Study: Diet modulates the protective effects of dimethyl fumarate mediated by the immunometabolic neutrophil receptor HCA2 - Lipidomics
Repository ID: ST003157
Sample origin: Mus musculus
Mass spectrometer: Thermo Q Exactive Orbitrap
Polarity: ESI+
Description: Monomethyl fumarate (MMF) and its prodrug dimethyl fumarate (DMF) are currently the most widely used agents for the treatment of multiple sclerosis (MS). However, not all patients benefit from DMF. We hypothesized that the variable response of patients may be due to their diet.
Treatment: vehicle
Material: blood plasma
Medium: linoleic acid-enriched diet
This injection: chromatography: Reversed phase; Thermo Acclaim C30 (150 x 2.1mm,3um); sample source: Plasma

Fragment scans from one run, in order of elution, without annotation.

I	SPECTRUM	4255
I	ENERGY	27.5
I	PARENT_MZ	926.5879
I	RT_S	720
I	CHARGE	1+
        Peak          m/e    intensity
--------------------------------------
           1     858.5905           97
           2     799.5290          303
           3     675.5345          999
           4     653.5516          112
           5     515.2503           59
           6     293.8479           56
           7     150.1565           46
           8     146.9822          365
           9      91.9542          220
          10      91.9478          121
          11      86.0968          301
          12      75.0589           49
$$$$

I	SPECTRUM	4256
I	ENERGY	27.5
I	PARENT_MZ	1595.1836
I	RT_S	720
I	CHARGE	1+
        Peak          m/e    intensity
--------------------------------------
           1    1179.3390          253
           2     775.5325          462
           3     652.5408          342
           4     651.5355          592
           5     625.5146          291
           6     569.6829          206
           7     219.6115          137
           8     207.2323          155
           9     206.8523          152
          10     184.0737          710
          11     146.9910          138
          12     146.9825          999
$$$$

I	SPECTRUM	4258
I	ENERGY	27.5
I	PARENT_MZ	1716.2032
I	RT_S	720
        Peak          m/e    intensity
--------------------------------------
           1    1281.2581          135
           2    1022.6689          132
           3     835.6074          629
           4     834.6064          516
           5     777.5424          150
           6     776.5369          508
           7     775.5285          867
           8     653.5423          228
           9     652.5385          824
          10     651.5352          999
          11     630.5583          185
          12     629.5547          175
          13     621.0481          137
          14     446.5298          119
          15     165.3057           90
          16     161.9949           75
          17     146.9824          750
          18     126.7386           79
$$$$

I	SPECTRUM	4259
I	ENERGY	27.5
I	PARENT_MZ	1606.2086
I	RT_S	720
        Peak          m/e    intensity
--------------------------------------
           1    1474.8834          100
           2     857.7011           76
           3     834.6100           97
           4     590.4722           76
           5     487.5188           72
           6     364.8228           61
           7     327.1701           65
           8     243.6138           74
           9     236.3067           67
          10     204.8269           56
          11     190.4744           50
          12     189.7600           52
          13     185.2626           47
          14     184.0741          999
          15     176.1700           52
          16     173.9796           53
          17     149.9187           42
          18     146.9818          198
          19     146.7399           42
          20     143.1874           45
$$$$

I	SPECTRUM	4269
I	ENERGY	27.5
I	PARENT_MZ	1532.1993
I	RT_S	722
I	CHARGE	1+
        Peak          m/e    intensity
--------------------------------------
           1     889.4775           16
           2     720.5851           21
           3     306.9858           13
           4     214.8167           13
           5     198.0901           31
           6     184.0981           16
           7     184.0740          999
           8     152.9878           10
           9     145.5720           13
          10     140.8381           13
          11     125.0005           29
          12     115.7531           11
$$$$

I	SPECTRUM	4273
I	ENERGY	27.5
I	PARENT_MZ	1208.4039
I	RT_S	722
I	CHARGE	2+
        Peak          m/e    intensity
--------------------------------------
           1    1381.8398           70
           2    1233.1332           78
           3     836.6041           85
           4     835.6046          433
           5     834.5983          607
           6     776.5316          327
           7     775.5253          506
           8     769.5947          197
           9     768.5885          364
          10     710.5176          358
          11     709.5148          555
          12     652.5378          614
          13     651.5360          999
          14     630.5596           87
          15     629.5544          148
          16     585.5358           83
          17     563.5439          175
          18     198.0901           74
          19     181.1581           42
$$$$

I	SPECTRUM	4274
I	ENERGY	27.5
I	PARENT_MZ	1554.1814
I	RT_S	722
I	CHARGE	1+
        Peak          m/e    intensity
--------------------------------------
           1     976.3440          163
           2     834.6035          438
           3     775.5338          494
           4     742.5804          440
           5     683.5020          755
           6     651.5340          999
           7     629.5488          186
           8     625.5195          328
           9     563.5422          173
          10     559.5117          194
          11     537.5269          319
          12     438.4499          150
          13     353.5471          171
          14     247.8210          125
          15     197.3456          121
          16     184.0746          127
          17     163.0278          110
          18     162.2962          131
          19     146.9817          643
          20     141.1024           95
          21     136.8225           89
          22     129.9457           89
$$$$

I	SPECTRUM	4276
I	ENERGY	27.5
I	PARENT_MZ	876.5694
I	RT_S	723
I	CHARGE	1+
        Peak          m/e    intensity
--------------------------------------
           1     808.5824          340
           2     749.5140          326
           3     625.5190          999
           4     603.5364          119
           5     364.3868           73
           6     184.0742          130
           7     180.1713           79
           8     167.1026           71
           9     146.9821          878
          10     141.1662           65
          11      99.1080           69
          12      91.9535          480
          13      91.9472          137
          14      86.0966          398
$$$$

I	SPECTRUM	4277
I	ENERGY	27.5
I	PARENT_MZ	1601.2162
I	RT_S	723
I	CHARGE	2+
        Peak          m/e    intensity
--------------------------------------
           1    2439.0476          201
           2    2207.4731          217
           3    1152.0044          161
           4    1041.4133          138
           5     835.6104          472
           6     834.5981          613
           7     776.5374          277
           8     775.5270          457
           9     742.5743          152
          10     709.5217          295
          11     652.5386          411
          12     651.5322          999
          13     263.3740          100
          14     237.1696          108
$$$$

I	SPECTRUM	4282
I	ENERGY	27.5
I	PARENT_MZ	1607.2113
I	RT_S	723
        Peak          m/e    intensity
--------------------------------------
           1     651.5383          347
           2     283.0650          109
           3     238.7684           88
           4     225.2225          110
           5     185.0762          111
           6     184.0743          999
           7     182.8434           98
           8     160.1380           78
           9     157.0587           90
          10     146.9816          397
          11     141.8232           85
          12     120.8516           73
$$$$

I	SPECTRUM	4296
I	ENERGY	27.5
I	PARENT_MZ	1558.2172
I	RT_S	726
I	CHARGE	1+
        Peak          m/e    intensity
--------------------------------------
           1    1326.6794           12
           2     812.6045           16
           3     747.6137           18
           4     432.8817           11
           5     198.0898           18
           6     185.0782           51
           7     184.0740          999
           8     124.9998           28
$$$$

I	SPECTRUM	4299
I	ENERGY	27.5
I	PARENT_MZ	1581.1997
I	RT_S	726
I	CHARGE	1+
        Peak          m/e    intensity
--------------------------------------
           1     835.6115          265
           2     834.6036          270
           3     776.5342          361
           4     775.5258          362
           5     769.5962          234
           6     768.5892          449
           7     710.5201          686
           8     709.5163          999
           9     652.5359          687
          10     651.5334          925
          11     629.5565          205
          12     586.5300          122
          13     585.5287          247
          14     564.5475          170
          15     563.5406          466
          16     477.2585           87
          17     415.4697           94
          18     198.0900          192
          19     184.0736          256
          20     182.9529           75
          21     150.8509           67
          22     146.9821          837
          23     130.6366           55
          24     128.5297           61
$$$$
